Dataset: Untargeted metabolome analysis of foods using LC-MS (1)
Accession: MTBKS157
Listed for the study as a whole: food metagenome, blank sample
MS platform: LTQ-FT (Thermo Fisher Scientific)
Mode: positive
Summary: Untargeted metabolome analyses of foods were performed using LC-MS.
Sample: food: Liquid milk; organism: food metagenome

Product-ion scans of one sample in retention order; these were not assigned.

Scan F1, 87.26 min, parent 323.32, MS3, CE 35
118.9125, 6.49
167.1244, 8.36
169.0895, 24.95
183.0895, 48.85
197.1841, 15.30
245.1867, 29.42
247.2195, 8.56
279.3180, 8.32
295.2957, 12.46
305.2552, 100.00

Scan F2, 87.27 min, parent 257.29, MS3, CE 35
84.9940, 10.48
94.9848, 20.09
108.9895, 47.44
123.0032, 18.40
165.3263, 14.27
182.9467, 100.00
201.1553, 31.71
224.2767, 9.03
229.3074, 12.89
239.2021, 8.23

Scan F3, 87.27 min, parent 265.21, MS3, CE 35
92.9742, 11.11
95.1858, 5.35
106.9605, 5.32
147.3142, 11.51
164.8504, 5.76
187.1507, 9.75
205.2289, 4.47
207.3383, 10.87
221.2163, 6.92
247.2747, 100.00

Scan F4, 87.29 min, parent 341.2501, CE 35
121.0031, 5.04
135.0185, 3.15
137.1215, 1.51
187.1671, 2.81
210.9223, 1.52
247.2595, 9.01
259.2565, 1.72
295.1618, 2.69
305.3384, 6.03
323.3214, 100.00

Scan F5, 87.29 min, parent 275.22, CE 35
161.1259, 2.53
162.8287, 1.02
233.1720, 1.73
257.1755, 100.00

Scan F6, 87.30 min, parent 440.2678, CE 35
217.0769, 13.72
295.1968, 16.09
339.3665, 30.76
353.3131, 14.21
357.2693, 17.50
368.2000, 22.20
373.4384, 14.37
405.0587, 20.21
412.6574, 14.34
422.2355, 100.00

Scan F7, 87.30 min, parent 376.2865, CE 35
196.9993, 15.66
239.1903, 14.71
285.0066, 11.80
313.2328, 15.39
323.0798, 12.28
327.2640, 14.73
340.7288, 57.32
341.4179, 100.00
358.4214, 42.14
359.2401, 24.93

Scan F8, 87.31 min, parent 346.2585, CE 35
141.1532, 17.46
162.8135, 19.19
193.2407, 11.24
209.1278, 23.66
275.1188, 24.24
279.2609, 35.33
281.0728, 33.72
296.8079, 44.26
328.4076, 85.55
329.0632, 100.00

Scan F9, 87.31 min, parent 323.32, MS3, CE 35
133.1368, 14.22
155.2169, 9.55
169.0661, 44.26
171.0699, 15.93
183.0412, 52.49
197.0710, 10.66
245.2383, 9.26
247.2150, 42.63
287.1903, 13.37
305.2956, 100.00

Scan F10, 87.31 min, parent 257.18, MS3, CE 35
88.6873, 17.63
94.9040, 36.01
100.8610, 6.55
108.9947, 77.69
139.0603, 9.88
163.3171, 8.28
165.2221, 26.78
169.1891, 15.52
183.0016, 68.60
201.2755, 100.00

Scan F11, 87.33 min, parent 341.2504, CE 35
121.0795, 3.00
135.1507, 2.47
161.0189, 3.22
187.1632, 6.93
239.2212, 2.43
247.2209, 2.00
257.3097, 1.89
299.2396, 7.00
305.3363, 7.22
323.2645, 100.00

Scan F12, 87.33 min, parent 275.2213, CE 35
161.0419, 2.13
257.2162, 100.00

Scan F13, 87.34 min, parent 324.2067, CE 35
151.9467, 1.14
212.1307, 4.29
268.1572, 100.00
272.1649, 1.17

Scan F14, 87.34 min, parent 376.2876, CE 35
151.0575, 5.71
199.1514, 11.76
207.0164, 12.41
255.2130, 5.18
287.8133, 10.55
302.1022, 5.36
305.1255, 6.45
341.3020, 100.00
346.2321, 5.95
359.0157, 50.68

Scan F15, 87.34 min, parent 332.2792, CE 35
121.0802, 14.98
147.0652, 20.51
152.0581, 19.12
229.1937, 11.95
253.2599, 13.92
259.1044, 14.47
279.2726, 100.00
283.2809, 12.51
313.8492, 76.22
315.1024, 96.09

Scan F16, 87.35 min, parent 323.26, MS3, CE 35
151.4086, 8.40
157.0513, 7.56
168.9765, 10.00
177.1736, 10.58
197.0451, 20.80
237.1595, 8.97
245.3166, 9.93
265.4597, 9.94
295.4646, 24.00
305.2098, 100.00

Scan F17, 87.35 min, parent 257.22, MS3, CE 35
82.8501, 14.27
95.0348, 91.65
102.9880, 19.54
107.0818, 8.84
109.0188, 72.95
123.0176, 18.15
173.1387, 33.11
183.0928, 100.00
201.1350, 99.46
240.1690, 22.55

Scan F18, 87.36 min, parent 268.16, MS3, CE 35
212.1771, 100.00
225.2926, 2.33
252.3471, 4.71

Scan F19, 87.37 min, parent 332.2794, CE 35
109.0175, 52.54
156.8142, 37.89
213.0921, 32.54
238.2941, 34.28
255.8387, 37.26
279.2717, 75.68
296.3164, 35.99
299.0131, 39.48
314.2101, 100.00
323.3233, 41.55

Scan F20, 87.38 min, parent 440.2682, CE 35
207.0577, 40.48
228.9583, 10.97
261.0582, 38.35
284.6869, 33.74
298.6777, 8.83
355.8420, 13.20
387.0681, 31.15
404.3526, 46.68
405.0293, 22.63
422.0102, 100.00

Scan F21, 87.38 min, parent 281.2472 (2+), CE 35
151.0360, 11.55
168.9588, 13.10
197.1344, 10.94
199.0560, 29.32
205.1127, 11.97
223.2166, 22.63
239.3376, 33.84
245.3286, 74.22
250.1586, 14.82
263.3485, 100.00

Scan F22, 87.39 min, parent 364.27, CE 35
137.0153, 36.28
206.9419, 24.60
275.0394, 57.67
294.2081, 31.10
305.1989, 33.64
328.0345, 19.01
328.7704, 86.62
333.4116, 23.03
346.3839, 100.00
347.2742, 76.32

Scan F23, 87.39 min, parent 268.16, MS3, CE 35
212.0716, 100.00
252.0938, 4.93

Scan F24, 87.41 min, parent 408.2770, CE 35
127.0178, 13.89
161.0465, 21.94
238.9997, 34.01
245.0963, 13.37
323.2411, 66.06
341.1071, 28.27
359.3628, 62.99
373.1478, 35.18
377.1557, 12.63
390.4078, 100.00

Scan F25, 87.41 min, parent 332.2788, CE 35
177.1158, 21.22
191.0821, 23.02
209.2296, 12.34
223.2155, 13.83
279.3045, 38.53
284.1932, 15.48
297.1906, 15.82
311.1986, 30.98
314.1174, 33.59
315.0155, 100.00

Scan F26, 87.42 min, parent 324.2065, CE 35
212.1700, 3.82
268.2101, 100.00
306.4639, 1.93

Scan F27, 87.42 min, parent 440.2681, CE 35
176.9995, 16.13
258.9295, 17.30
340.3917, 22.72
357.1738, 21.97
391.2292, 21.92
403.9009, 17.77
405.0387, 19.87
409.1394, 23.00
421.3888, 17.08
422.3678, 100.00

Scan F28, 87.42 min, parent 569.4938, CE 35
239.1154, 28.66
328.3660, 19.17
370.7383, 25.81
389.0855, 17.93
495.2980, 47.73
497.5175, 39.53
512.8807, 58.79
533.3691, 20.42
551.5552, 100.00
552.2607, 41.80

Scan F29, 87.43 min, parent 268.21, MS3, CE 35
212.1134, 100.00
252.1953, 2.38

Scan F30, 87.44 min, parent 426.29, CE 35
214.0358, 43.38
216.1649, 22.91
217.1512, 47.97
273.0275, 100.00
295.2414, 18.04
325.9762, 62.89
338.8818, 16.64
342.2335, 52.64
403.2912, 59.72
408.2996, 89.26

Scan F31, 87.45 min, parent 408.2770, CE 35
135.0843, 16.41
147.1317, 68.70
171.0012, 28.59
287.3123, 25.61
340.1608, 28.96
359.0117, 23.91
363.9263, 74.95
371.3815, 100.00
373.0082, 33.50
390.1664, 42.48

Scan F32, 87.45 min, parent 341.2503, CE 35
111.0849, 2.11
135.9767, 5.14
163.2084, 2.11
247.1688, 3.79
248.7277, 2.07
255.0657, 2.91
307.2341, 12.06
322.9283, 1.80
325.2640, 100.00
325.9761, 3.86

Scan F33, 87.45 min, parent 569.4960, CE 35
248.7493, 12.22
271.0474, 23.30
293.1118, 15.33
359.3439, 26.34
369.3368, 43.38
413.0445, 10.11
495.5566, 100.00
525.1279, 26.64
552.3026, 98.10
554.6213, 18.03

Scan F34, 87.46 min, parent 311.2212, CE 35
128.9907, 3.47
163.1710, 2.91
209.1090, 4.47
213.0258, 4.11
215.0651, 2.19
251.0893, 5.78
252.8583, 2.26
275.2421, 25.93
283.3558, 4.75
293.1759, 100.00

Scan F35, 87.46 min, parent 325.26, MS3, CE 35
123.1580, 10.12
145.1632, 6.22
175.0622, 4.67
181.3568, 4.38
185.0123, 13.10
247.2354, 17.26
249.3999, 13.56
297.1630, 6.07
305.4523, 3.52
307.2858, 100.00

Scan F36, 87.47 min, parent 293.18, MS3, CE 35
136.8468, 15.41
152.9177, 15.50
159.0717, 14.77
197.4427, 31.86
209.1903, 42.43
215.4851, 27.81
235.2947, 87.55
247.0787, 28.98
265.4069, 24.58
275.3034, 100.00

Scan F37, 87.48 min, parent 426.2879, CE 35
155.0980, 9.39
217.1440, 10.77
268.0794, 13.18
288.8303, 13.42
336.3201, 28.64
339.2352, 20.70
341.0865, 15.01
365.0371, 13.83
391.2382, 13.49
408.0735, 100.00

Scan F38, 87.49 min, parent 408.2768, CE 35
179.0688, 9.57
258.8851, 14.93
301.2412, 22.40
323.2775, 24.17
341.2921, 16.48
355.3445, 14.48
373.2309, 24.48
376.9512, 41.80
390.1938, 100.00
391.0934, 53.86

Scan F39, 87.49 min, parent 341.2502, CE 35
137.1772, 2.28
151.0076, 1.60
163.1193, 1.81
165.0247, 1.56
243.0858, 3.04
247.1539, 3.10
283.2423, 2.10
294.1131, 1.99
307.2977, 5.88
325.3341, 100.00

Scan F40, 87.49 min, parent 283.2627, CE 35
94.9749, 5.80
108.9629, 12.87
121.0739, 5.81
124.9744, 4.49
133.0266, 5.51
225.1093, 19.70
241.3066, 5.93
247.3036, 26.00
265.2210, 100.00
275.7847, 8.95

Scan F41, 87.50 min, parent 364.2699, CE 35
113.0604, 8.51
189.1207, 16.81
202.8103, 8.03
276.2672, 8.24
289.9412, 10.89
305.2104, 51.03
315.3345, 23.90
328.0952, 5.40
346.6722, 43.24
347.3139, 100.00

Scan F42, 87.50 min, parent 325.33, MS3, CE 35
117.0956, 16.35
131.0635, 5.09
183.3638, 6.69
199.1811, 18.82
213.2007, 10.40
227.0686, 15.70
247.3414, 29.79
249.3141, 4.70
289.5204, 5.36
307.1900, 100.00

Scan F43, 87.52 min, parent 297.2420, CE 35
155.0186, 2.82
185.2086, 4.62
195.0645, 2.87
196.9628, 5.30
211.0131, 4.03
221.1563, 4.68
239.1397, 15.26
243.2128, 5.78
261.2568, 3.63
279.3000, 100.00

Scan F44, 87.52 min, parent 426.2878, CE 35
227.2746, 10.19
313.1361, 12.17
326.7635, 8.42
339.3523, 8.73
374.9598, 27.12
382.2552, 9.70
382.9529, 18.64
390.1314, 9.03
408.2260, 100.00
409.0585, 10.84

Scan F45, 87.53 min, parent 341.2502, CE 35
114.9579, 3.09
151.1351, 1.90
203.0468, 3.27
235.0433, 2.05
243.0794, 2.75
293.3418, 2.67
297.3387, 3.08
301.1320, 2.81
307.1700, 2.56
325.2981, 100.00

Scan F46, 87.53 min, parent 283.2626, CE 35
109.0238, 3.65
135.0594, 9.45
149.0252, 8.17
163.2001, 5.29
191.0747, 3.52
225.0418, 14.84
245.2740, 9.65
247.3055, 35.21
265.2733, 100.00
269.2296, 4.52

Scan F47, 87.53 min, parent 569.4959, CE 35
181.0898, 19.08
316.7540, 12.77
323.2737, 13.93
351.1666, 42.14
495.4897, 100.00
497.1308, 13.06
533.4061, 48.83
550.8859, 40.28
551.5534, 42.26
552.6241, 21.28

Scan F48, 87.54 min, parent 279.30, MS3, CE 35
94.9487, 27.91
121.1623, 47.00
144.9601, 13.29
168.8737, 23.33
187.1891, 19.38
203.0330, 16.88
221.1190, 82.71
223.3145, 12.16
243.3837, 25.17
261.2462, 100.00

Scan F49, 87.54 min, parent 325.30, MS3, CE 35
139.0544, 8.59
162.9297, 5.45
169.1322, 9.71
170.9348, 8.97
185.1278, 15.67
247.2607, 5.42
248.9038, 5.70
249.7843, 7.45
278.2770, 7.34
307.2364, 100.00

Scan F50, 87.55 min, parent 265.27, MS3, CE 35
139.3856, 8.86
151.3320, 15.69
164.1492, 5.76
182.8980, 9.35
187.4719, 18.23
237.3451, 25.88
247.0181, 100.00

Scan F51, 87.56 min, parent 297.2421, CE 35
183.1895, 5.23
197.0148, 5.22
211.1850, 4.48
221.1457, 2.10
225.0640, 2.36
237.2605, 2.74
239.2742, 9.83
251.2120, 4.70
261.2081, 4.57
279.2552, 100.00

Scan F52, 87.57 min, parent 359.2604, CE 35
215.0434, 1.48
220.8349, 1.23
247.2707, 1.85
251.2222, 21.92
265.2726, 8.26
290.9694, 1.91
315.2208, 2.71
318.1025, 1.23
341.1945, 100.00
342.2153, 2.58

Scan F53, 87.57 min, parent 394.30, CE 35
155.0331, 11.92
181.2251, 27.56
208.1554, 23.71
235.1869, 34.72
269.2112, 44.43
341.3951, 63.57
348.4249, 14.04
358.9986, 41.41
376.4471, 100.00
377.3325, 57.32

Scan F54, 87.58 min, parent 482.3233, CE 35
146.9982, 5.14
167.0453, 3.58
184.0670, 31.20
216.0145, 6.87
332.1494, 8.57
381.8982, 5.72
390.3594, 4.20
432.9762, 3.96
436.0164, 4.21
464.4525, 100.00

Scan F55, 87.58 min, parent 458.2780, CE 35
229.0660, 19.20
235.1498, 27.78
242.1051, 20.79
331.1959, 49.98
338.1571, 16.59
368.3366, 35.18
370.0731, 18.55
400.2624, 30.62
427.3121, 22.30
440.1273, 100.00

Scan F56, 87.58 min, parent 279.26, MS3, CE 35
92.8586, 24.11
94.9393, 25.00
107.0264, 31.86
108.9195, 20.07
120.7131, 23.12
121.3811, 42.99
182.9615, 32.64
221.1086, 51.76
243.1729, 42.11
261.2271, 100.00

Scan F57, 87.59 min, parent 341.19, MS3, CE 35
120.8624, 33.76
135.0891, 91.89
162.8278, 16.97
200.9785, 19.68
233.1752, 80.66
243.1739, 23.13
245.2855, 32.08
251.3129, 59.42
258.9382, 25.00
323.2810, 100.00

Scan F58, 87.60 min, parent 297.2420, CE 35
183.1548, 4.82
197.0618, 5.57
211.1938, 3.10
233.1284, 2.84
237.1762, 7.70
239.0988, 12.25
243.2462, 2.18
251.3051, 3.10
261.2171, 4.75
279.2080, 100.00

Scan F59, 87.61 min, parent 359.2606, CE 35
149.0772, 2.45
157.0668, 1.79
162.8338, 2.94
187.1436, 3.79
251.2595, 22.02
252.7376, 2.76
265.3262, 15.06
273.0387, 2.51
323.2496, 2.99
341.3295, 100.00

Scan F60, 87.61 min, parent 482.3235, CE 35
175.0758, 5.20
184.0899, 37.11
197.0794, 2.08
285.3328, 2.40
369.2000, 2.99
419.4473, 5.77
427.3778, 4.09
446.7236, 3.48
447.6947, 2.25
464.4324, 100.00
